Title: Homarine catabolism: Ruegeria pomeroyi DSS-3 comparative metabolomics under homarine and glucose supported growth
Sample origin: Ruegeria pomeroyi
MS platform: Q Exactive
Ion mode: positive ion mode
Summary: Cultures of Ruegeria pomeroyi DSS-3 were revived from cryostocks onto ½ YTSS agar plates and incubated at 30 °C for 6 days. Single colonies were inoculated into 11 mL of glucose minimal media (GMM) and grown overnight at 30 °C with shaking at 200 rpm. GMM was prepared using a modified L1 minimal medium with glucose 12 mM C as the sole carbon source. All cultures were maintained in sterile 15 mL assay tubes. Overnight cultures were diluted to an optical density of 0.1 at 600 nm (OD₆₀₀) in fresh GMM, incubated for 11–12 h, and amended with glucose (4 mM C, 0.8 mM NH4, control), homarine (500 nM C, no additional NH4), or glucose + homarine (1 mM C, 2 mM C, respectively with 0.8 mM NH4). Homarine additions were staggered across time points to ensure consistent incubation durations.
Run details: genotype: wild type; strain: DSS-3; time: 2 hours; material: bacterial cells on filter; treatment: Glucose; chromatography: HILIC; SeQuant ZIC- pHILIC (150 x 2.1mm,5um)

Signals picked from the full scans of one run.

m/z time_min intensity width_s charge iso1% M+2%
282.1462 6.04 4.0e4 7 - - -
212.1435 6.05 7.3e4 46 - - -
290.2689 6.05 7.0e4 23 - - -
227.2450 6.05 6.0e4 26 - - -
78.0346 6.07 7.2e4 7 - - -
89.0716 6.07 3.3e4 8 - - -
163.0559 6.08 1.2e5 14 - - -
196.1082 6.08 7.4e4 16 - - -
66.0346 6.08 4.9e4 9 - - -
91.0297 6.10 1.4e5 226 - - -
96.0449 6.10 1.1e5 21 - - -
343.2955 6.10 7.6e4 76 - - -
102.0918 6.10 6.3e4 60 - - -
336.3261 6.10 4.6e4 238 - - -
98.9847 6.10 4.4e4 8 - - -
93.0452 6.10 3.1e4 13 - - -
140.6406 6.12 1.1e5 19 - - -
105.0450 6.12 5.7e4 4 - - -
313.1758 6.12 4.4e4 37 - - -
116.1073 6.12 3.8e4 17 - - -
141.5088 6.13 8.1e4 7 - - -
137.1073 6.13 3.7e4 11 - - -
120.0671 6.13 3.3e4 6 - - -
536.1657 6.15 6.7e4 23 - - -
79.0422 6.15 4.4e4 10 - - -
85.0767 6.15 4.1e4 72 - - -
288.2897 6.15 4.1e4 7 - - -
109.1016 6.16 3.7e4 8 - - -
107.0608 6.16 3.6e4 9 - - -
315.3007 6.18 6.3e4 75 - - -
171.0845 6.20 5.2e4 74 - - -
192.1749 6.20 4.1e4 7 - - -
469.9381 6.20 3.5e4 15 - - -
104.0374 6.20 3.0e4 8 - - -
191.1278 6.20 2.7e4 11 - - -
110.0717 6.21 1.1e5 6 - - -
122.0715 6.21 1.0e5 5 - - -
124.0872 6.21 7.9e4 29 - - -
568.2966 6.21 7.7e4 7 - - -
136.0871 6.21 7.0e4 5 - - -
151.0970 6.21 7.0e4 11 - - -
87.0923 6.21 6.8e4 7 - - -
274.2741 6.21 5.1e4 33 - - -
106.0530 6.21 4.8e4 74 - - -
111.0921 6.21 4.4e4 52 - - -
279.1592 6.21 4.0e4 5 - - -
133.0762 6.21 3.7e4 29 - - -
100.0762 6.23 1.6e5 68 - - -
438.3789 6.23 2.2e4 9 - - -
115.0869 6.23 2.1e4 10 - - -
154.1227 6.23 1.9e4 32 - - -
226.1591 6.24 4.1e4 93 - - -
66.0346 6.24 2.8e4 64 - - -
397.2697 6.24 2.5e4 66 - - -
211.1694 6.24 2.4e4 59 - - -
174.1366 6.24 1.5e4 8 - - -
79.0423 6.24 1.5e4 51 - - -
112.0622 6.26 2.6e4 32 - - -
216.0666 6.26 2.6e4 23 - - -
183.0741 6.26 2.4e4 30 - - -
112.1123 6.26 2.4e4 4 - - -
311.2329 6.26 2.3e4 10 - - -
199.1694 6.26 2.1e4 15 - - -
244.2636 6.27 3.2e4 54 - - -
113.0462 6.27 2.6e4 65 - - -
89.0352 6.27 2.2e4 46 - - -
144.1385 6.27 1.8e4 13 - - -
277.0950 6.29 3.5e4 68 - - -
316.2847 6.29 2.7e4 36 - - -
493.3272 6.29 2.5e4 30 - - -
147.0554 6.29 2.0e4 4 - - -
486.0198 6.29 1.5e4 7 - - -
125.0963 6.29 1.5e4 46 - - -
195.0273 6.31 7.1e4 27 - - -
112.1124 6.31 3.0e4 51 - - -
680.4797 6.31 2.1e4 14 - - -
228.2323 6.31 1.8e4 28 - - -
245.0955 6.31 1.7e4 43 - - -
182.1177 6.31 1.6e4 60 - - -
101.0602 6.31 1.6e4 49 - - -
420.3321 6.32 2.2e4 47 - - -
149.0598 6.34 2.0e4 56 - - -
334.3104 6.34 1.7e4 35 - - -
371.3633 6.34 1.5e4 46 - - -
121.0723 6.35 2.3e4 10 - - -
82.0658 6.35 1.5e4 21 - - -
154.0974 6.37 3.3e4 4 - - -
128.0820 6.37 2.6e4 6 - - -
150.1027 6.37 1.9e4 21 - - -
149.0824 6.37 1.6e4 25 - - -
108.0561 6.37 1.5e4 34 - - -
150.0268 6.42 2.5e4 61 - - -
198.1489 6.43 4.2e4 127 - - -
99.0922 6.43 1.7e4 50 - - -
73.0655 6.45 2.0e4 60 - - -
234.1853 6.47 2.3e4 67 - - -
156.1020 6.48 3.9e4 163 - - -
148.0970 6.48 2.1e4 21 - - -
152.1071 6.48 1.8e4 61 - - -
199.1806 6.48 1.7e4 46 - - -
107.0859 6.52 1.6e4 46 - - -
211.1078 6.53 1.6e4 53 - - -
179.1180 6.53 1.5e4 17 - - -
262.1245 6.57 3.1e4 11 - - -
194.0675 6.57 1.6e4 22 - - -
174.1854 6.57 1.5e4 52 - - -
165.1469 6.60 1.8e4 61 - - -
133.0636 6.62 2.3e4 41 - - -
147.9838 6.62 1.5e4 47 - - -
218.2116 6.63 1.6e4 28 - - -
186.1126 6.65 2.4e4 29 - - -
124.0759 6.65 1.7e4 34 - - -
88.0512 6.66 3.9e4 33 - - -
330.2640 6.68 1.5e4 56 - - -
159.0278 6.71 9.4e4 24 - - -
193.1588 6.71 1.8e4 57 - - -
182.1038 6.71 1.7e4 19 - - -
240.1091 6.71 1.5e4 21 - - -
138.0913 6.73 9.1e4 6 - - -
111.0808 6.75 1.6e4 53 - - -
191.1643 6.75 1.5e4 49 - - -
278.2115 6.80 1.7e4 55 - - -
245.0785 6.81 1.6e4 49 - - -
80.9485 6.81 1.5e4 51 - - -
139.0503 6.83 3.1e4 14 - - -
332.1623 6.83 1.6e4 52 - - -
175.0017 6.83 1.5e4 21 - - -
100.0762 6.85 1.4e5 33 - - -
134.1177 6.85 1.7e4 45 - - -
147.0805 6.86 4.1e4 69 - - -
257.1497 6.86 1.8e4 28 - - -
486.0198 6.86 1.6e4 40 - - -
275.1037 6.86 1.6e4 18 - - -
139.0502 6.88 2.9e4 6 - - -
145.0496 6.90 6.0e4 19 - - -
116.0709 6.91 1.1e5 21 - - -
148.0970 6.91 9.5e4 20 - - -
171.0765 6.91 2.3e4 19 - - -
96.0561 6.91 1.7e4 51 - - -
130.0501 6.93 1.6e5 19 1 7 -
84.0450 6.93 1.1e5 19 - - -
189.1234 6.93 1.6e4 11 - - -
60.0582 6.94 8.3e4 103 - - -
107.9672 6.94 1.9e4 41 - - -
189.0734 6.94 1.6e4 18 - - -
278.2027 6.94 1.6e4 11 - - -
184.0581 6.96 2.2e4 14 - - -
335.1577 6.96 1.9e4 46 - - -
217.1072 6.96 1.6e4 49 - - -
174.1126 6.96 1.5e4 53 - - -
84.0644 6.99 1.0e5 49 - - -
228.0978 6.99 1.8e4 16 - - -
319.0548 6.99 1.5e4 17 - - -
170.1004 6.99 1.5e4 49 - - -
225.2074 7.01 1.2e5 124 - - -
133.1053 7.01 8.0e4 6 - - -
172.0969 7.01 2.7e4 68 - - -
139.0501 7.01 2.6e4 5 - - -
164.1364 7.01 2.4e4 61 - - -
144.0656 7.01 2.4e4 34 - - -
198.1854 7.01 2.3e4 64 - - -
133.0633 7.01 2.1e4 5 - - -
214.1438 7.01 1.6e4 9 - - -
172.1697 7.01 1.5e4 38 - - -
138.0883 7.02 1.4e5 9 - - -
151.0971 7.02 2.0e4 6 - - -
141.0510 7.04 2.0e4 52 - - -
87.1004 7.06 2.3e4 16 - - -
72.0451 7.06 2.2e4 9 - - -
195.0880 7.06 1.8e4 21 - - -
193.0948 7.07 4.6e4 57 - - -
173.1286 7.07 2.6e4 21 - - -
106.0753 7.07 2.5e4 32 - - -
306.1811 7.07 2.1e4 20 - - -
251.2231 7.07 2.0e4 25 - - -
352.2593 7.07 1.9e4 24 - - -
195.1098 7.07 1.9e4 6 - - -
317.1918 7.07 1.8e4 51 - - -
202.2167 7.07 1.6e4 55 - - -
130.0613 7.09 1.6e4 54 - - -
478.8648 7.09 1.5e4 54 - - -
120.0810 7.10 2.5e4 23 - - -
165.0676 7.10 2.0e4 24 - - -
89.0603 7.10 1.7e4 15 - - -
222.1489 7.10 1.5e4 14 - - -
189.0734 7.10 1.5e4 6 - - -
158.0813 7.12 3.3e4 35 - - -
250.1781 7.12 2.4e4 63 - - -
160.0969 7.12 2.0e4 14 - - -
114.5587 7.12 1.5e4 8 - - -
60.0674 7.13 2.6e4 7 - - -
89.0352 7.13 1.9e4 11 - - -
355.3682 7.13 1.9e4 35 - - -
117.1026 7.13 1.7e4 15 - - -
286.2489 7.13 1.7e4 35 - - -
81.0454 7.15 1.3e5 67 - - -
172.9767 7.15 7.5e4 19 - - -
384.0643 7.15 2.4e4 13 - - -
144.1020 7.15 2.3e4 10 - - -
237.1961 7.15 1.6e4 55 - - -
438.3788 7.15 1.5e4 17 - - -
356.1022 7.16 3.5e4 13 - - -
297.1920 7.16 1.7e4 16 - - -
235.9130 7.16 1.7e4 10 - - -
202.1803 7.16 1.5e4 8 - - -
152.1009 7.18 1.0e5 24 - - -
118.0518 7.18 3.2e4 4 - - -
98.0606 7.18 1.8e4 53 - - -
157.0973 7.18 1.7e4 54 - - -
235.0806 7.20 6.0e4 60 - - -
166.0831 7.20 3.5e4 21 - - -
87.0640 7.20 2.3e4 11 - - -
128.9537 7.20 2.2e4 56 - - -
98.0969 7.20 2.0e4 18 - - -
170.1289 7.20 1.9e4 63 - - -
360.3237 7.20 1.7e4 20 - - -
137.0821 7.21 4.5e4 34 - - -
138.0550 7.21 3.6e4 15 - - -
85.0762 7.21 3.1e4 6 - - -
232.1193 7.21 2.7e4 22 - - -
180.1020 7.21 2.6e4 23 - - -
155.0815 7.21 1.8e4 8 - - -
229.1913 7.21 1.7e4 17 - - -
194.1177 7.23 1.6e5 295 - - -
226.1802 7.23 4.3e4 100 - - -
445.1650 7.23 3.4e4 13 - - -
193.1337 7.23 3.2e4 5 - - -
176.0919 7.23 1.9e4 46 - - -
65.1099 7.23 1.5e4 8 - - -
316.1002 7.24 1.1e5 14 - - -
102.0554 7.24 7.1e4 15 - - -
275.1750 7.24 3.3e4 6 - - -
165.1388 7.24 2.7e4 10 - - -
120.0909 7.24 2.0e4 18 - - -
352.2593 7.24 2.0e4 7 - - -
332.1622 7.24 1.6e4 5 - - -
250.0511 7.26 1.1e5 164 - - -
157.1701 7.26 5.3e4 62 - - -
64.0303 7.26 4.6e4 13 - - -
126.1028 7.26 2.5e4 11 - - -
294.1182 7.27 5.5e4 17 - - -
276.1077 7.27 5.3e4 12 - - -
145.9856 7.27 4.4e4 46 - - -
187.1442 7.27 3.2e4 22 - - -
76.0764 7.27 3.1e4 18 - - -
159.0765 7.27 2.7e4 19 - - -
128.0708 7.27 2.7e4 13 - - -
86.1298 7.29 1.7e5 15 - - -
195.1223 7.29 3.9e4 43 - - -
152.0709 7.29 3.7e4 9 - - -
154.0769 7.29 3.6e4 14 - - -
85.3366 7.29 3.2e4 13 - - -
123.0808 7.29 2.9e4 69 - - -
226.2106 7.29 2.5e4 16 - - -
104.0532 7.29 2.0e4 11 - - -
133.0319 7.30 5.5e4 11 - - -
119.0717 7.30 5.3e4 24 - - -
227.0651 7.30 4.8e4 13 - - -
202.2112 7.30 4.3e4 17 - - -
84.9296 7.30 4.0e4 14 - - -
158.1539 7.30 3.5e4 11 - - -
105.0682 7.30 2.6e4 6 - - -
231.0545 7.32 6.2e4 15 - - -
143.1854 7.32 4.7e4 7 - - -
120.0779 7.32 3.9e4 21 - - -
85.1742 7.32 3.7e4 17 - - -
90.0457 7.33 6.8e4 15 - - -
90.0555 7.33 4.0e4 34 - - -
197.0412 7.33 3.6e4 15 - - -
139.0917 7.33 3.3e4 17 - - -
109.0764 7.33 3.1e4 30 - - -
166.0499 7.33 2.5e4 17 - - -
126.1590 7.35 8.7e4 16 - - -
175.1015 7.36 1.1e5 13 - - -
97.0845 7.36 7.1e4 17 - - -
125.0380 7.36 4.5e4 9 - - -
236.0729 7.36 3.8e4 67 - - -
155.0813 7.36 3.2e4 7 - - -
85.0916 7.36 2.8e4 17 - - -
138.0914 7.38 1.0e5 69 - - -
265.1366 7.38 5.2e4 11 - - -
208.1698 7.38 4.1e4 26 - - -
162.0088 7.38 4.0e4 32 - - -
124.0414 7.38 3.4e4 22 - - -
142.0864 7.38 3.0e4 42 - - -
211.0765 7.38 2.9e4 11 - - -
139.1230 7.38 2.7e4 25 - - -
185.1286 7.38 2.6e4 23 - - -
445.1646 7.38 2.6e4 7 - - -
127.0729 7.39 1.4e5 114 - - -
228.0916 7.39 9.9e4 11 - - -
158.0750 7.39 8.6e4 9 - - -
139.0502 7.39 6.6e4 17 - - -
116.0453 7.39 6.3e4 19 - - -
66.0346 7.39 4.2e4 20 - - -
69.0455 7.39 4.0e4 21 - - -
166.0464 7.39 3.5e4 19 - - -
87.1004 7.39 3.2e4 10 - - -
98.0605 7.39 3.0e4 7 - - -
367.0939 7.39 2.6e4 7 - - -
91.0296 7.41 1.1e5 127 - - -
99.0383 7.41 7.8e4 14 - - -
125.1075 7.41 6.1e4 93 - - -
124.0871 7.41 5.7e4 22 - - -
188.0320 7.41 4.3e4 66 - - -
107.0608 7.41 3.9e4 14 - - -
136.0758 7.41 3.1e4 6 - - -
180.0569 7.41 3.0e4 7 - - -
163.0754 7.41 2.9e4 33 - - -
116.7213 7.41 2.5e4 9 - - -
220.1116 7.41 2.4e4 8 - - -
60.0582 7.42 1.4e5 27 - - -
64.0166 7.42 1.3e5 71 - - -
232.0924 7.42 8.1e4 9 - - -
99.0252 7.42 7.4e4 15 - - -
176.0920 7.42 2.9e4 5 - - -
98.0907 7.42 2.9e4 7 - - -
280.0976 7.42 2.7e4 13 - - -
266.1000 7.42 2.0e4 34 - - -
119.9917 7.44 5.8e4 5 - - -
329.2799 7.44 3.9e4 94 - - -
133.0637 7.44 2.6e4 12 - - -
400.8874 7.46 5.7e4 40 - - -
112.0622 7.46 5.4e4 21 - - -
259.1038 7.46 4.0e4 10 - - -
137.1074 7.46 3.7e4 15 - - -
115.0506 7.46 3.1e4 9 - - -
160.0970 7.46 2.7e4 9 - - -
116.1073 7.46 2.6e4 8 - - -
145.0972 7.47 5.3e4 26 - - -
198.1282 7.47 4.2e4 8 - - -
454.3826 7.47 4.0e4 18 - - -
396.9163 7.47 3.5e4 13 - - -
165.0682 7.47 3.1e4 13 - - -
173.0923 7.47 2.1e4 7 - - -
181.1399 7.49 3.9e4 4 - - -
173.1288 7.49 3.1e4 12 - - -
69.0706 7.50 3.2e4 11 - - -
67.0299 7.50 2.8e4 6 - - -
335.9849 7.52 5.3e4 8 - - -
174.1256 7.52 3.2e4 16 - - -
148.0970 7.52 3.2e4 16 - - -
158.1540 7.52 2.5e4 10 - - -
142.8694 7.54 4.2e4 12 - - -
73.0655 7.54 3.4e4 8 - - -
198.1852 7.54 3.1e4 8 - - -
104.0374 7.54 2.5e4 12 - - -
102.0340 7.54 2.5e4 7 - - -
474.8930 7.54 1.9e4 6 - - -
171.1381 7.55 3.5e4 10 - - -
337.9830 7.55 3.2e4 9 - - -
151.0967 7.55 2.5e4 8 - - -
144.0656 7.57 3.5e4 7 - - -
136.9943 7.57 3.3e4 14 - - -
187.1442 7.57 3.1e4 17 - - -
89.0351 7.57 2.7e4 11 - - -
232.1190 7.57 2.4e4 8 - - -
100.9372 7.58 5.5e4 18 - - -
100.0398 7.58 5.0e4 115 - - -
104.9685 7.58 3.7e4 12 - - -
313.1758 7.58 3.2e4 46 - - -
154.1226 7.58 2.9e4 6 - - -
112.0760 7.58 2.8e4 6 - - -
140.8713 7.58 2.6e4 11 - - -
400.2445 7.58 2.6e4 8 - - -
159.0766 7.58 2.4e4 8 - - -
88.0763 7.60 1.7e5 229 - - -
125.0824 7.60 7.9e4 16 - - -
163.0011 7.60 4.7e4 13 - - -
138.0663 7.60 4.4e4 21 - - -
151.1312 7.60 3.9e4 43 - - -
129.0661 7.60 3.6e4 106 - - -
213.0936 7.60 2.7e4 32 - - -
140.0343 7.61 7.5e4 13 - - -
93.0453 7.61 4.1e4 31 - - -
153.0740 7.61 3.7e4 26 - - -
120.0659 7.61 3.6e4 5 - - -
142.1227 7.61 3.2e4 40 - - -
122.5473 7.61 3.2e4 20 - - -
106.9479 7.61 2.8e4 4 - - -
211.1694 7.61 2.8e4 16 - - -
172.1162 7.63 1.5e5 166 - - -
180.3821 7.63 5.9e4 7 - - -
181.6440 7.63 5.8e4 9 - - -
166.0500 7.63 5.1e4 33 - - -
150.9646 7.63 4.9e4 10 - - -
234.1854 7.63 3.5e4 26 - - -
62.0729 7.64 5.1e4 8 - - -
181.0563 7.64 4.8e4 8 - - -
123.0807 7.64 3.8e4 29 - - -
89.0715 7.64 3.7e4 45 - - -
243.2066 7.64 2.8e4 19 - - -
60.0816 7.64 2.1e4 6 - - -
119.9916 7.66 1.4e5 16 - - -
60.0582 7.66 1.2e5 55 - - -
241.1547 7.66 1.0e5 353 - - -
165.9880 7.66 8.7e4 19 - - -
239.0647 7.66 6.2e4 15 - - -
195.1224 7.66 3.4e4 6 - - -
154.0443 7.66 3.1e4 14 - - -
